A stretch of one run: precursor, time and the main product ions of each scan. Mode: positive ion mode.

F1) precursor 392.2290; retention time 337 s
97.0923(14)
99.0140(25)
111.0800(12)
113.0151(28)
115.1237(14)
157.0846(23)
332.2114(14)
357.1146(28)
374.2061(82)
375.1335(100)

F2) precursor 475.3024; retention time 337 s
113.0653(6)
123.0604(10)
157.1345(6)
181.1948(5)
346.3094(9)
399.3334(8)
420.3054(19)
441.2942(13)
458.3483(17)
459.2669(100)

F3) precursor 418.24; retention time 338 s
99.0701(10)
111.0785(6)
113.1352(5)
157.0927(11)
341.1851(11)
355.1254(7)
358.2385(6)
383.2563(20)
400.3198(21)
401.1974(100)

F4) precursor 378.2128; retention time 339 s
99.0500(60)
101.0769(32)
113.1148(33)
141.1855(35)
157.0821(44)
248.1711(44)
343.2195(37)
360.2969(100)
361.2409(81)
378.2105(95)

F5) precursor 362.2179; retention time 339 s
97.1358(19)
99.0815(24)
113.1336(15)
123.0753(9)
157.1675(15)
181.1102(8)
232.2155(9)
302.1574(10)
344.2872(29)
345.1953(100)

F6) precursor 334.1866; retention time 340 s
95.0960(18)
109.1279(31)
111.1345(33)
113.0846(43)
123.1353(21)
157.0911(19)
169.0973(35)
171.1687(33)
316.2102(82)
317.2016(100)

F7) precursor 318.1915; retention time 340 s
97.0573(11)
99.0388(16)
101.0693(6)
109.0572(6)
113.1026(7)
115.0699(7)
157.0246(34)
169.1460(8)
283.1267(7)
301.0620(100)

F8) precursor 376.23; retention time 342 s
97.1001(14)
99.0442(37)
113.0669(9)
123.0994(8)
125.1204(7)
157.0787(56)
316.1865(7)
341.0988(39)
358.2707(23)
359.1800(100)

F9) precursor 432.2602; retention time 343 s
111.1511(4)
113.1139(4)
123.0579(4)
157.1377(4)
302.2140(7)
355.1520(6)
381.2256(6)
397.1976(13)
414.4664(17)
415.2664(100)

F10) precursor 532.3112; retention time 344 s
343.2370(13)
403.2862(26)
445.3231(19)
473.1777(32)
487.3985(15)
497.3119(13)
498.2866(21)
515.3958(100)
516.3408(51)
524.9459(62)

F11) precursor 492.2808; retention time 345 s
113.1312(26)
123.0754(25)
157.0573(24)
248.2147(15)
362.1847(58)
432.2236(45)
457.1734(33)
473.4526(29)
474.3910(86)
475.3253(100)

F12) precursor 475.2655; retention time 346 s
113.0397(12)
123.0581(9)
157.1046(6)
346.1840(16)
399.1241(7)
419.2629(7)
420.2222(22)
441.2603(23)
457.3874(9)
459.3064(100)

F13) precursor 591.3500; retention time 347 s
461.2496(31)
491.3345(14)
503.3537(11)
529.3473(11)
531.2712(28)
533.2480(26)
545.3932(11)
556.3289(21)
573.3000(100)
574.4218(86)

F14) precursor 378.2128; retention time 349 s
97.0404(61)
99.0722(83)
110.9941(44)
113.1341(46)
115.0792(47)
123.1329(38)
157.0367(45)
248.1899(56)
360.3058(100)
361.1508(86)

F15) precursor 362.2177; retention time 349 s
97.0585(17)
99.0499(20)
101.1201(11)
113.0554(15)
115.1406(9)
157.0297(15)
181.0640(12)
327.0935(12)
344.3786(30)
345.1495(100)

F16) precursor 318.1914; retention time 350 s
95.0790(6)
97.0950(12)
99.0745(18)
113.0608(9)
115.1125(8)
127.1621(7)
157.0683(32)
169.0867(8)
283.0478(9)
301.1767(100)

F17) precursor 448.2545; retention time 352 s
99.1149(19)
115.1071(14)
123.0176(15)
157.0592(15)
169.0827(23)
318.2173(34)
403.3610(16)
413.0922(36)
430.3369(39)
431.1964(100)

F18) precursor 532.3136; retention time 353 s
403.2217(21)
445.2430(13)
471.3870(11)
473.2160(31)
475.2853(17)
497.4735(11)
498.3459(20)
515.3028(100)
516.2426(43)
524.8613(47)

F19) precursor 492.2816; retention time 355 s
111.1486(19)
123.1362(24)
157.1656(25)
362.2534(60)
415.3213(17)
432.2744(41)
457.2253(31)
473.4123(23)
474.3489(71)
475.2719(100)

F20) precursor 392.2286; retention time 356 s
99.0656(18)
113.0699(31)
115.1405(15)
123.1447(12)
157.0890(26)
346.3069(12)
356.4158(12)
357.2160(32)
374.2881(80)
375.2054(100)

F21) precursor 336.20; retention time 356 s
97.0646(100)
109.1018(41)
115.0751(44)
121.0895(37)
123.0806(70)
131.0698(40)
137.0965(43)
164.1079(49)
318.2092(53)
318.2522(54)

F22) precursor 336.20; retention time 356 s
99.0451(13)
101.0539(10)
123.1086(10)
222.1902(10)
276.1652(11)
278.2050(10)
285.0942(9)
308.2109(12)
318.2638(100)
319.1689(36)

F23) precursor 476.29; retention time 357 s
113.1191(7)
123.0733(9)
157.1370(8)
346.2136(11)
419.2833(8)
420.2724(44)
441.1702(20)
457.4283(8)
458.3523(17)
459.2538(100)

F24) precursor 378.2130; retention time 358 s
97.1245(55)
99.1153(68)
101.1030(35)
111.1460(42)
113.0451(50)
115.0985(65)
123.1478(39)
157.1785(48)
360.2827(98)
361.2170(100)

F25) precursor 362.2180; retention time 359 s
97.1004(15)
99.0349(21)
111.0931(7)
113.0913(10)
115.1428(6)
123.1225(10)
156.9431(16)
327.2829(6)
344.3461(23)
345.2027(100)

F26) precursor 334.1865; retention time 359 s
97.0389(45)
99.0959(23)
113.0412(26)
115.1532(28)
167.1450(22)
169.1569(27)
171.0833(31)
298.9475(26)
316.1972(62)
317.1575(100)

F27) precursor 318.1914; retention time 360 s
97.0751(14)
99.0557(19)
109.0847(7)
113.0988(10)
157.0435(40)
169.0989(8)
243.1635(8)
283.1884(9)
300.3510(15)
301.1421(100)

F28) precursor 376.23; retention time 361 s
99.0373(31)
111.0538(7)
113.1452(8)
115.0547(9)
123.0902(8)
157.0807(42)
171.1267(6)
341.1756(30)
358.2818(23)
359.2422(100)

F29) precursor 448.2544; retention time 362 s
99.0216(17)
115.0620(17)
157.0143(18)
169.0854(22)
318.1320(29)
403.1103(23)
413.2350(22)
430.3262(39)
431.1923(100)
448.2523(47)

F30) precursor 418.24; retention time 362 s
97.0924(10)
99.0933(17)
123.0691(7)
157.1133(13)
169.1493(7)
341.2032(16)
358.2020(8)
383.2431(23)
400.3480(33)
401.2707(100)

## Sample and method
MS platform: LTQ Velos ETD
Method: LC-MS/MS lipidomics, positive mode
Run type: blank
Study: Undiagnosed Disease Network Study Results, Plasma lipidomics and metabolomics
